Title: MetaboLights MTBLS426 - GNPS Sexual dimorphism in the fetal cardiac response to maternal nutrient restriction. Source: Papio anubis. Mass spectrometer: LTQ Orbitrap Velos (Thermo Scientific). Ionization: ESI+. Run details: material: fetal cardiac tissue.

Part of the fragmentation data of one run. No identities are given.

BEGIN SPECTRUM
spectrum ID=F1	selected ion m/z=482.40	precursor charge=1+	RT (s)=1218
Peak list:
133.0859 [100.00], 283.1748 [44.38],
177.1121 [25.81], 195.1226 [7.48],
239.1488 [6.56], 113.0596 [5.32]
END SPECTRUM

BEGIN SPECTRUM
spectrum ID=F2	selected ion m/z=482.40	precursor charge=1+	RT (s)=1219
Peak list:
465.4547 [100.00], 283.1643 [68.36],
464.3875 [11.07]
END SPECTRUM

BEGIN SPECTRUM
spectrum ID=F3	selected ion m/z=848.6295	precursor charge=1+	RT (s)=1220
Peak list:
133.0859 [100.00], 184.0732 [75.39],
177.1120 [20.90], 131.0702 [6.64],
117.0909 [4.12], 665.4333 [4.12],
175.0976 [3.02]
END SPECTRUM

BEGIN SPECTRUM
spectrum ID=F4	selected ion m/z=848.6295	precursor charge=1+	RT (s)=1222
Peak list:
635.4810 [100.00], 830.6582 [16.20],
831.7391 [10.29], 812.7761 [3.45],
397.3133 [3.38]
END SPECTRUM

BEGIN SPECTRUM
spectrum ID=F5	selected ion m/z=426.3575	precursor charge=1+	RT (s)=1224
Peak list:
367.3353 [100.00], 265.2426 [33.18],
283.2387 [24.08], 297.2423 [19.56],
311.2780 [17.03], 255.2150 [16.63],
269.1724 [16.31], 325.3515 [16.19],
241.1264 [8.60], 408.3297 [6.45],
157.0553 [5.87], 227.1937 [5.23],
153.1316 [4.75], 144.0775 [4.23],
167.1511 [3.45], 368.3932 [3.32]
END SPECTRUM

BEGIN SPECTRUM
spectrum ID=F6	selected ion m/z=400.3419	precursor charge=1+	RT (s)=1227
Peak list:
341.3556 [100.00], 239.2580 [17.68],
85.0722 [8.96], 300.3133 [4.47],
342.3632 [3.25], 382.4270 [3.24]
END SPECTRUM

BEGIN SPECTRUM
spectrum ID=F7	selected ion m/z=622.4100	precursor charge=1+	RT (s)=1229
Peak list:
184.0181 [100.00], 496.4058 [19.41],
604.4482 [13.54], 392.3328 [7.08],
481.4225 [6.56], 184.9548 [3.67],
480.5027 [3.26]
END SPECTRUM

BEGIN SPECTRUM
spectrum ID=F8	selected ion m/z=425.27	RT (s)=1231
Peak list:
425.2649 [100.00], 365.1932 [1.50],
365.2690 [0.90], 123.1176 [0.62],
97.1018 [0.62], 322.3078 [0.60],
351.2157 [0.59], 109.1012 [0.58]
END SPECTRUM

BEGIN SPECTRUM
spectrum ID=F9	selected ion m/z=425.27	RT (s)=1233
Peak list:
367.3672 [100.00], 265.2886 [63.09],
408.4218 [53.22], 365.3906 [40.65],
297.3560 [34.25], 311.3444 [34.23],
255.2096 [27.61], 406.8690 [20.87],
269.2347 [20.78], 416.4423 [20.43],
283.3160 [19.56], 417.0955 [16.32],
351.3515 [14.71], 267.2467 [14.60],
325.4012 [12.84], 333.0999 [11.35],
227.1863 [10.57], 241.2207 [10.18],
163.2088 [9.10], 326.7584 [8.81],
318.3054 [8.64], 337.2912 [7.81]
END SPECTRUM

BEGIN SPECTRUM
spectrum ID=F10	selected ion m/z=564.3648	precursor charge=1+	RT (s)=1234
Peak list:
183.9924 [100.00], 423.3743 [47.24],
546.3792 [19.42], 364.3802 [14.64],
324.1351 [11.04], 547.4738 [6.21]
END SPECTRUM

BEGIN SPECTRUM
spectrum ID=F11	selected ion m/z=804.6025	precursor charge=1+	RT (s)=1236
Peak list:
133.0859 [100.00], 184.0731 [62.94],
216.1228 [28.81], 260.1127 [27.91],
177.1122 [20.79], 123.1167 [14.67],
202.1078 [11.16], 385.2711 [5.19],
285.1801 [5.10], 102.0910 [4.91],
621.4854 [4.73], 485.2840 [4.63],
131.0703 [4.27], 284.1855 [4.06],
175.0961 [3.82], 768.4561 [3.18]
END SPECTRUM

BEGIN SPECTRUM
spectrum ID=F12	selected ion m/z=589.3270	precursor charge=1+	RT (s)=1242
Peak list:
571.3774 [100.00], 531.3045 [89.01],
503.1552 [52.00], 465.1766 [50.00],
413.8447 [26.15], 576.4012 [21.19],
426.4302 [20.14], 511.2676 [19.38],
558.8097 [18.36], 564.4872 [17.59],
572.6115 [17.57], 448.3252 [17.03],
364.3911 [15.69], 580.8441 [14.66],
491.5104 [14.32], 175.0147 [14.05],
481.8607 [12.93], 529.4370 [12.82],
365.3370 [12.56], 545.4914 [11.91],
547.2939 [11.48], 492.5457 [10.82]
END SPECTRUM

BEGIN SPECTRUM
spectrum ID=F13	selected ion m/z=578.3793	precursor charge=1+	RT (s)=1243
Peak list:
183.9959 [100.00], 437.3703 [43.63],
560.4108 [24.18], 338.1436 [8.35],
364.2454 [4.90], 390.3471 [4.57]
END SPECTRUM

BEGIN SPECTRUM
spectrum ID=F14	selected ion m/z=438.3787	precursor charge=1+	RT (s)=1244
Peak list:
133.0860 [100.00], 239.1489 [82.37],
266.2843 [27.10], 99.0440 [18.42],
177.1120 [16.78], 151.0967 [12.94],
284.2942 [12.02], 195.1232 [7.51],
420.2856 [6.08], 103.0751 [5.46],
253.1649 [3.53], 171.1135 [3.37]
END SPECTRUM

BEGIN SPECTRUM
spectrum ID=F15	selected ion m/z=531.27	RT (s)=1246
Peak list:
411.2809 [100.00], 307.1476 [77.54],
235.1611 [72.41], 397.2700 [42.33],
119.0560 [36.35], 243.1234 [32.03],
133.0783 [31.45], 390.3929 [17.91],
513.5933 [15.56], 261.1834 [14.99],
279.1323 [13.67], 237.2550 [6.94],
217.1666 [6.49], 488.3908 [6.33],
471.3684 [6.18], 151.0466 [6.05],
295.1069 [5.34], 171.0728 [5.33],
247.2119 [5.33], 211.1556 [5.04],
465.4241 [4.16], 199.1352 [3.61]
END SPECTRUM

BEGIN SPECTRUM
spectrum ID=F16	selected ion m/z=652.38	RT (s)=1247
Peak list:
467.4553 [100.00], 634.4542 [83.20],
602.4777 [26.95], 511.4272 [10.70],
184.0929 [6.72], 390.3105 [5.74],
536.4609 [3.81]
END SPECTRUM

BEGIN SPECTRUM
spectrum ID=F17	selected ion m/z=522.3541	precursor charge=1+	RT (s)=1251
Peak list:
504.3952 [100.00], 364.2808 [69.29],
183.9872 [30.93]
END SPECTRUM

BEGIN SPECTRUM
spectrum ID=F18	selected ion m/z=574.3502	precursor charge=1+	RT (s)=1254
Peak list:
364.3195 [100.00], 556.4420 [17.15],
433.4081 [16.52], 211.0821 [10.02]
END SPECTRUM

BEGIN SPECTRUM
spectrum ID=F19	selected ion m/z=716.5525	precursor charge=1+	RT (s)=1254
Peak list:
133.0859 [100.00], 184.0732 [49.27],
177.1121 [24.65], 131.0704 [3.84],
221.1384 [3.47], 175.0962 [3.02]
END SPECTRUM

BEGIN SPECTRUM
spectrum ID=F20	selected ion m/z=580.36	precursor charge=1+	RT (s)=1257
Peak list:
364.2993 [100.00], 184.0049 [95.51],
439.3668 [87.40], 562.4180 [71.34],
313.2911 [25.56], 184.9809 [19.43],
438.3606 [17.93], 563.5778 [15.27],
186.0374 [10.55], 454.3792 [9.04],
421.3627 [6.73], 480.5051 [5.53],
340.2439 [5.33], 281.2812 [4.38],
436.4174 [4.21], 217.0404 [3.68],
537.5115 [3.64], 548.5869 [3.19]
END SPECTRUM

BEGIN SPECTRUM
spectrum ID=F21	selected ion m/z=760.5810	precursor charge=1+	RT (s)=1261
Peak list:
183.9626 [100.00], 547.3721 [87.16],
743.6763 [13.45], 742.6321 [12.38],
701.5524 [4.66], 728.5634 [4.39],
459.4199 [3.09], 185.0847 [3.07]
END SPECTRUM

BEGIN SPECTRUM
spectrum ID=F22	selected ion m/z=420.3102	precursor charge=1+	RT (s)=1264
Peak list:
403.2675 [100.00], 402.3340 [72.56],
311.2875 [56.49], 360.1907 [42.43],
266.2892 [39.43], 126.0136 [38.99],
293.1717 [31.23], 411.8051 [27.71],
279.2545 [23.75], 147.1110 [18.48],
121.0196 [15.97], 388.3527 [15.32],
280.3268 [13.90], 109.0748 [13.61],
249.0617 [13.10], 312.8471 [12.70],
376.0417 [12.51], 343.1747 [11.50],
309.3454 [11.41], 123.0111 [11.23],
321.2366 [10.49], 384.4089 [10.28]
END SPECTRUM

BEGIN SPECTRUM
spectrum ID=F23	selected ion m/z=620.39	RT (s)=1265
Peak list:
184.0038 [100.00], 602.4816 [32.45],
479.4582 [27.34], 364.3889 [23.07],
582.6838 [5.58], 522.5235 [4.95],
390.3501 [3.96], 562.5753 [3.66],
565.5383 [3.31], 478.6907 [3.27],
257.1941 [3.09]
END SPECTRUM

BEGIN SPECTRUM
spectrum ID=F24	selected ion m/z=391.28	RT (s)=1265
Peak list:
149.0233 [100.00], 167.0007 [55.37],
148.9903 [37.94], 391.2785 [36.55],
293.3022 [12.18], 167.0335 [8.89],
279.1299 [5.98], 373.3132 [5.85],
270.9357 [5.42], 96.0801 [5.00],
127.0885 [4.70], 112.1162 [4.56],
344.1640 [4.46], 345.2353 [4.33],
174.0132 [4.32], 175.9010 [4.22],
368.4464 [4.20], 128.0690 [4.12],
109.1317 [3.94]
END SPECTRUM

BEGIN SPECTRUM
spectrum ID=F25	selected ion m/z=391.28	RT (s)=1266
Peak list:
279.1203 [100.00], 148.9108 [60.94],
167.0130 [35.74], 373.3986 [20.04],
261.0221 [8.92], 113.0890 [5.79],
294.3645 [3.73], 349.3313 [3.06]
END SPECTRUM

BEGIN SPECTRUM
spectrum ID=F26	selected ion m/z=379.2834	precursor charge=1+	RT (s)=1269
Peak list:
287.2368 [100.00], 379.2841 [76.46],
269.2264 [46.00], 203.1794 [30.54],
305.2477 [23.96], 189.1639 [20.14],
259.2420 [17.77], 245.2262 [16.00],
175.1480 [13.89], 121.1012 [11.66],
185.1326 [8.76], 133.1013 [8.28],
361.2740 [7.92], 171.1169 [7.90],
161.1324 [7.21], 177.1638 [7.12],
119.0854 [6.96], 191.1793 [6.93],
199.1480 [6.40], 163.1484 [6.14],
203.1430 [5.69], 147.1169 [5.52]
END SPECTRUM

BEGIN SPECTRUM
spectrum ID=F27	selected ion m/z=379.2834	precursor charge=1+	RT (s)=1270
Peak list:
287.2715 [100.00], 361.3164 [81.84],
269.2496 [30.66], 203.1385 [10.08],
245.2404 [9.53], 305.2917 [6.32],
259.2690 [6.19], 189.1244 [6.04]
END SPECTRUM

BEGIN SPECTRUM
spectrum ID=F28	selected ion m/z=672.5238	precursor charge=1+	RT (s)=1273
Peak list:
133.0858 [100.00], 184.0731 [69.92],
177.1121 [17.43], 131.0701 [3.42]
END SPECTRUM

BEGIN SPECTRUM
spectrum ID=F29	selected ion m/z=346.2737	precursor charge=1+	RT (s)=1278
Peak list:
337.4177 [100.00], 201.2396 [74.95],
273.2285 [71.48], 159.1339 [68.55],
163.1504 [68.51], 119.0553 [65.19],
241.2109 [65.19], 187.2101 [63.53],
227.2119 [61.96], 223.1370 [59.77],
286.2835 [50.49], 245.3091 [48.12],
169.1681 [40.65], 149.0815 [40.23],
209.1592 [35.91], 311.3499 [35.40],
260.0721 [35.06], 133.0714 [34.33],
205.1920 [33.54], 175.1406 [33.42],
332.2921 [33.08], 121.0519 [31.62]
END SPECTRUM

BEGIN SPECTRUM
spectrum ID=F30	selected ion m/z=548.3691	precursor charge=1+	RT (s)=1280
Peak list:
530.4183 [100.00], 390.3351 [58.94],
184.0068 [25.12], 364.3712 [7.19],
531.4113 [4.00]
END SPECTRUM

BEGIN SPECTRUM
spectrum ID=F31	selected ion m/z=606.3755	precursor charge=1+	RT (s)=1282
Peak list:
465.4405 [100.00], 184.0147 [58.06],
390.3588 [43.70], 588.4949 [42.68],
574.4572 [41.46], 364.4325 [13.02],
464.4395 [11.46], 447.4673 [8.63],
508.5726 [6.50], 540.2336 [6.21],
366.2817 [5.60], 546.4813 [4.45],
463.4651 [4.15], 526.3925 [3.94],
265.2381 [3.80], 392.2693 [3.41],
562.4879 [3.40], 341.4010 [3.07]
END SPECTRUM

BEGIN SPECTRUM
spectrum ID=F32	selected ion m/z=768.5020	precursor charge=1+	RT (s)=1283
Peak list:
627.6529 [100.00], 721.5671 [43.68],
453.3902 [33.06], 481.4831 [32.93],
750.5519 [32.93], 571.4341 [29.57],
371.2386 [28.66], 399.3380 [19.80],
183.9715 [19.62], 599.5499 [11.76],
693.6915 [11.24], 708.4735 [9.56],
725.5212 [7.32], 709.5648 [6.65],
722.6721 [6.59], 341.4214 [6.23],
736.6676 [6.14], 732.6490 [5.87],
324.3066 [5.28], 202.1125 [5.16],
710.4552 [4.11], 406.4387 [3.99]
END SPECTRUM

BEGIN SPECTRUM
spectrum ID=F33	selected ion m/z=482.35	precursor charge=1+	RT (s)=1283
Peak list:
482.3506 [100.00], 104.1068 [72.96],
184.0733 [29.94], 240.0995 [28.49],
181.0261 [21.67], 105.1101 [18.71],
241.1031 [14.93], 185.0769 [8.39],
124.9998 [8.10], 182.0291 [6.15],
242.1040 [2.86]
END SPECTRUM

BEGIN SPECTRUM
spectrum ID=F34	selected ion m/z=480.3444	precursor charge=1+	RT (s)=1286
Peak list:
240.0382 [100.00], 104.0209 [71.95],
180.9306 [48.65], 184.0098 [19.60],
462.4258 [17.14], 124.8697 [14.58],
339.3446 [8.63], 421.3401 [8.42]
END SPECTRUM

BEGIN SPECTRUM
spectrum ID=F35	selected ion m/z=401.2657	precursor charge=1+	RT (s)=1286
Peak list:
401.2668 [100.00], 341.2689 [21.08],
283.2636 [15.68], 311.2954 [5.85],
284.2673 [5.17], 342.2722 [4.39],
239.2370 [4.19], 144.1020 [3.37],
327.2177 [1.19], 383.3315 [1.12],
312.2998 [1.06], 257.1899 [1.01],
257.2458 [0.98], 273.9482 [0.91],
244.1246 [0.89], 388.0961 [0.84],
175.1122 [0.83], 233.0769 [0.74]
END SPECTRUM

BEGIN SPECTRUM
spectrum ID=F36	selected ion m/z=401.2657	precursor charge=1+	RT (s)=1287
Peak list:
341.3125 [100.00], 342.3692 [36.25],
383.4184 [30.03], 365.4112 [11.14],
327.2716 [10.91], 85.0217 [9.49],
359.2683 [7.05], 240.3017 [5.68],
343.2825 [5.28], 382.4701 [5.15],
345.2304 [4.69], 329.8552 [3.38]
END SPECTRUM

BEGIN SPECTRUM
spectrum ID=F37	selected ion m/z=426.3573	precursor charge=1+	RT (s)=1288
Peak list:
368.3044 [100.00], 367.3434 [73.88],
269.0884 [60.06], 283.2596 [30.74],
265.2955 [26.44], 297.2530 [20.37],
266.2158 [20.18], 256.2215 [19.02],
284.2330 [18.97], 298.3044 [18.01],
311.2563 [16.53], 247.2142 [13.98],
157.0173 [13.96], 312.3009 [13.85],
248.3022 [13.37], 270.2403 [12.24],
255.1571 [9.59], 287.2132 [8.30],
241.1676 [7.71], 227.2070 [7.11],
128.9821 [6.72], 409.0502 [6.70]
END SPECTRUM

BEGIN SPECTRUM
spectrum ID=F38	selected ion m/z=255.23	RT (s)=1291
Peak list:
255.2330 [100.00], 237.2189 [5.21],
97.1010 [5.04], 165.0500 [3.05],
197.8815 [2.50], 214.0295 [2.42],
195.8964 [2.33]
END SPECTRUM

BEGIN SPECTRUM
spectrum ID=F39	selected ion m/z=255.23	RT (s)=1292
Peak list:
237.2273 [100.00], 219.2355 [25.66],
209.2618 [10.31], 185.0953 [10.28],
199.1983 [9.92], 123.1337 [5.77],
195.1725 [5.58], 153.1359 [5.26],
124.9385 [4.08], 171.1192 [3.08]
END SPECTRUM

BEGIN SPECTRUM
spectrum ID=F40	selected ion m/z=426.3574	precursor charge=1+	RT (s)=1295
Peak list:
367.2935 [100.00], 265.2722 [33.35],
297.1867 [29.81], 283.2399 [23.88],
269.2113 [22.77], 311.2475 [22.41],
247.2508 [21.84], 255.1664 [16.78],
241.2221 [12.95], 325.3462 [7.39],
227.1142 [5.62], 157.0753 [5.14],
408.4579 [4.75], 409.4548 [4.23],
195.2171 [3.96], 191.2393 [3.93],
368.3857 [3.77], 149.1755 [3.52],
153.1310 [3.46], 139.0323 [3.00]
END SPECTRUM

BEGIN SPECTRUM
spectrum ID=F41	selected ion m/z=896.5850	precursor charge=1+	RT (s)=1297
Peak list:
581.4976 [100.00], 764.6937 [82.91],
699.5429 [48.63], 481.4609 [40.50],
298.2622 [33.13], 878.7701 [26.78],
821.6362 [23.49], 399.4093 [19.31],
499.4080 [17.42], 682.5773 [14.66],
711.7551 [9.50], 864.7480 [7.45],
216.1663 [6.54], 860.7262 [5.93],
837.7209 [5.46], 836.6923 [5.10],
406.4321 [4.66], 599.5551 [4.53],
198.2069 [4.07], 663.6210 [4.03],
888.0922 [3.96], 689.6332 [3.67]
END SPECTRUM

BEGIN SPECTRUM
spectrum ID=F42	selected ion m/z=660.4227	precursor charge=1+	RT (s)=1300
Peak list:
184.0190 [100.00], 642.6254 [19.36],
601.5217 [15.97], 628.4662 [4.98],
600.4903 [4.65], 519.5342 [3.80]
END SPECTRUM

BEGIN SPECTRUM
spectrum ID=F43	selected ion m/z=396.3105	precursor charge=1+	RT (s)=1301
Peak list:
379.3627 [100.00], 378.4560 [64.11],
340.3565 [21.12], 336.3847 [12.27],
174.2128 [9.28], 271.3348 [7.60],
222.2054 [4.67], 155.0886 [4.63],
151.1287 [4.06], 188.1006 [4.06],
380.4499 [3.96], 225.2452 [3.84],
264.2283 [3.80], 195.1031 [3.62],
287.3254 [3.55], 388.7956 [3.34],
306.3374 [3.17], 366.3847 [3.05],
386.9732 [3.01]
END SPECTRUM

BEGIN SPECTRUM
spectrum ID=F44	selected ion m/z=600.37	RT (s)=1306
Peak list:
390.3333 [100.00], 364.2991 [35.45],
459.4303 [25.51], 582.5087 [22.08],
541.4253 [10.83], 211.1207 [6.81],
583.5251 [4.52], 237.0974 [4.26]
END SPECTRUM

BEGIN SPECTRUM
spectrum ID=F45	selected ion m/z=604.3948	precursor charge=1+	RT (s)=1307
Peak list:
184.0280 [100.00], 463.4573 [87.45],
586.5396 [15.15], 451.4385 [11.06],
338.0273 [7.84], 544.5028 [5.20],
390.4044 [4.31], 364.3364 [3.74]
END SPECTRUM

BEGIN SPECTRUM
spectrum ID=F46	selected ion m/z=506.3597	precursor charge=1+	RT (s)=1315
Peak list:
240.0701 [100.00], 488.5290 [50.13],
181.0305 [45.58], 184.0044 [27.46],
447.3436 [18.20], 104.0605 [15.24],
497.8563 [12.69], 199.1332 [12.24],
489.4363 [11.44], 476.3528 [9.79],
448.3500 [9.20], 365.4218 [9.15],
241.1660 [8.36], 124.9272 [7.90],
463.3072 [7.70], 446.3015 [7.16],
498.4822 [6.79], 465.4047 [6.05],
323.2469 [4.04], 278.3203 [4.01],
449.3725 [4.00], 347.8790 [3.84]
END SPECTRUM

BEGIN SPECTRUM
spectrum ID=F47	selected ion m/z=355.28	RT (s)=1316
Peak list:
263.2352 [100.00], 337.3408 [74.07],
245.3090 [33.35], 281.2779 [32.15],
265.2975 [9.33], 247.2852 [5.92],
267.2257 [4.61], 299.2612 [4.37],
297.1989 [3.98], 319.3087 [3.66],
163.2138 [3.64]
END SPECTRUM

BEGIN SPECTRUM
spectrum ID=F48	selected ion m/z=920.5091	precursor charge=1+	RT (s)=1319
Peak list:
902.5940 [100.00], 779.5273 [43.60],
341.2930 [31.88], 802.5769 [27.98],
735.6772 [26.05], 886.6328 [22.96],
425.4407 [20.85], 631.5720 [17.61],
589.5034 [17.44], 613.5220 [16.67],
595.5891 [15.65], 675.6002 [13.92],
754.5170 [11.74], 736.5671 [11.46],
730.5245 [11.33], 888.6118 [11.14],
884.6651 [10.87], 660.7526 [9.97],
772.6039 [9.72], 566.4838 [9.59],
705.5693 [9.33], 784.7155 [9.30]
END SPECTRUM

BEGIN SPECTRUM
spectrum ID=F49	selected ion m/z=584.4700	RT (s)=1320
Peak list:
133.0860 [100.00], 371.2278 [49.27],
177.1122 [40.04], 476.8185 [9.14],
327.2014 [7.62], 221.1385 [6.85],
283.1750 [6.20], 216.1231 [6.12],
541.2882 [4.15], 376.2695 [4.07],
533.8348 [3.15], 239.1488 [3.03]
END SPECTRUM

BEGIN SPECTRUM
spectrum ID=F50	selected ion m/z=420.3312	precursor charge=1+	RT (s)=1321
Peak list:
266.2842 [100.00], 171.1379 [24.38]
END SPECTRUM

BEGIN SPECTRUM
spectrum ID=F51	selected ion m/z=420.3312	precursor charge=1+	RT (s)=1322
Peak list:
403.3672 [100.00], 171.1560 [45.97],
266.3223 [43.70]
END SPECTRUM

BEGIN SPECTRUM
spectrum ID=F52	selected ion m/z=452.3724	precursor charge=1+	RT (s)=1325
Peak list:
435.4507 [100.00], 207.1343 [98.84],
434.4337 [43.68], 273.3329 [32.94],
255.2019 [19.69], 133.0810 [17.79],
291.3431 [16.53], 253.2624 [14.15],
295.2889 [14.09], 281.2918 [14.02],
283.3425 [13.99], 153.1219 [13.35],
151.1367 [12.65], 193.2153 [12.35],
444.0831 [12.14], 297.2854 [11.63],
269.2228 [11.36], 323.3799 [10.53],
189.1361 [10.36], 195.1616 [9.40],
149.1413 [9.33], 411.4373 [8.89]
END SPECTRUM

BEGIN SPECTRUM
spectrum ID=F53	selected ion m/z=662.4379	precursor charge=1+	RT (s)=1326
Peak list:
184.0112 [100.00], 644.5724 [19.64],
564.5621 [14.27], 521.4089 [9.09],
630.5785 [6.87], 645.6428 [6.23],
603.4791 [4.75], 341.4158 [4.17],
477.5607 [3.61], 392.4651 [3.18],
184.9198 [3.18]
END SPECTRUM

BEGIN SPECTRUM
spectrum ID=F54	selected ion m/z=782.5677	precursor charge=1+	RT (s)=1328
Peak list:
184.0018 [100.00], 723.5588 [59.33],
764.5853 [28.37], 732.4902 [20.01],
599.6627 [16.69], 724.5450 [13.55],
641.4967 [12.28], 714.5988 [12.02],
722.5673 [7.89], 765.5970 [7.45],
750.5238 [6.74], 341.4085 [5.80],
713.6775 [4.12], 419.9289 [3.03],
597.5413 [3.01]
END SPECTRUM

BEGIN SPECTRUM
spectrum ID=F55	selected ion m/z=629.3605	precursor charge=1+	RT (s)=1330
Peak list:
489.4116 [100.00], 612.4988 [68.12],
183.9677 [59.77], 613.5469 [38.79],
571.4549 [15.31], 570.3499 [10.73],
390.3246 [7.43], 572.4728 [6.42],
587.4561 [5.81], 364.2205 [5.33],
611.5467 [4.56], 545.3237 [3.71],
362.1455 [3.62], 267.1395 [3.61],
594.6318 [3.01]
END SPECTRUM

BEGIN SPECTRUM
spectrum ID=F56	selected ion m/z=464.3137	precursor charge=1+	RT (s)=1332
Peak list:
292.2998 [100.00], 310.3102 [46.26],
464.3125 [25.56], 446.3028 [21.20],
390.2768 [14.82], 155.0105 [4.07]
END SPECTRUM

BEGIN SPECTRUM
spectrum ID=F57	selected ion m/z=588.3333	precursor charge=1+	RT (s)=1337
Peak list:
364.3939 [100.00], 571.4741 [78.22],
447.4240 [35.03], 390.3911 [28.71],
545.3925 [27.98], 570.5765 [27.51],
392.3866 [25.10], 539.4941 [23.68],
378.3219 [12.21], 425.9550 [9.74],
529.4869 [9.53], 348.2134 [8.21],
528.6894 [7.87], 526.3120 [7.52],
579.8773 [5.37], 488.4600 [5.29],
544.2734 [5.26], 375.7911 [5.18],
556.3918 [4.97], 441.4439 [4.71],
530.5668 [4.54], 553.7950 [3.95]
END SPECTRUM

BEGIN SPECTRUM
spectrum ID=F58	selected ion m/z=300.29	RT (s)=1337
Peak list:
300.2896 [100.00], 283.2631 [44.46],
282.2792 [10.90], 239.2371 [5.65],
95.0853 [3.33], 109.1010 [2.50],
123.1168 [2.13]
END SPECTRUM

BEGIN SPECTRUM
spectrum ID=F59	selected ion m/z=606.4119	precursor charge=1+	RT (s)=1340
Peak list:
184.0121 [100.00], 480.4415 [36.96],
588.5416 [16.44], 465.3734 [11.59],
366.2451 [9.13], 390.1954 [4.71],
589.5876 [3.64]
END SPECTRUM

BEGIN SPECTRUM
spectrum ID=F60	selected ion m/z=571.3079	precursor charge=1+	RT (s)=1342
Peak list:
421.2408 [100.00], 539.3647 [40.48],
403.2476 [11.70], 269.1070 [10.29],
419.2595 [6.43], 553.5147 [5.58],
337.1453 [4.44], 119.0608 [4.39],
235.1281 [4.09]
END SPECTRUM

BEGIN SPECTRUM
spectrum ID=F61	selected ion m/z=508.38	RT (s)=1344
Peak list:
447.4150 [100.00], 490.4077 [79.62],
491.3899 [59.76], 104.1039 [55.34],
448.4096 [39.57], 450.3256 [35.02],
421.3355 [31.67], 367.4385 [27.08],
470.0633 [26.38], 449.4344 [23.27],
335.6927 [12.42], 199.0463 [12.10],
184.0740 [11.47], 181.1306 [10.31],
500.1541 [9.74], 240.1832 [9.24],
465.3434 [9.13], 425.1441 [8.22],
355.3909 [8.16], 125.0024 [7.36],
225.0971 [6.76], 294.2795 [6.74]
END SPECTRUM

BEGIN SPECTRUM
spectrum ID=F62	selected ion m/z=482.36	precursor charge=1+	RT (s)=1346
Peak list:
104.0054 [100.00], 465.4822 [79.69],
464.3157 [67.82], 439.3594 [19.18],
341.3826 [18.91], 423.2664 [13.18],
421.3752 [11.74], 283.2666 [10.08],
424.3524 [8.22], 353.8770 [8.00],
412.1368 [6.78], 422.2650 [5.86],
365.4002 [5.34], 425.3666 [5.20],
183.9881 [4.93], 395.2880 [4.87],
349.3300 [4.69], 405.1363 [4.06],
240.2487 [3.99], 317.9260 [3.95],
153.0138 [3.70], 438.4338 [3.68]
END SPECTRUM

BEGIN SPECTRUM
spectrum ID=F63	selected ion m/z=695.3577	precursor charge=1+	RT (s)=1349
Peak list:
677.3611 [100.00], 183.9880 [77.15],
554.4809 [22.34], 663.6640 [21.96],
635.6371 [19.95], 645.4545 [19.86],
659.5291 [14.43], 636.4805 [13.04],
510.5272 [12.45], 543.1201 [11.27],
662.6326 [11.08], 553.7371 [10.39],
637.8299 [9.95], 597.4757 [9.75],
185.1001 [9.45], 686.8237 [8.12],
678.3513 [7.89], 614.6057 [7.88],
571.6058 [7.76], 660.4866 [6.85],
604.8553 [6.51], 391.1529 [6.50]
END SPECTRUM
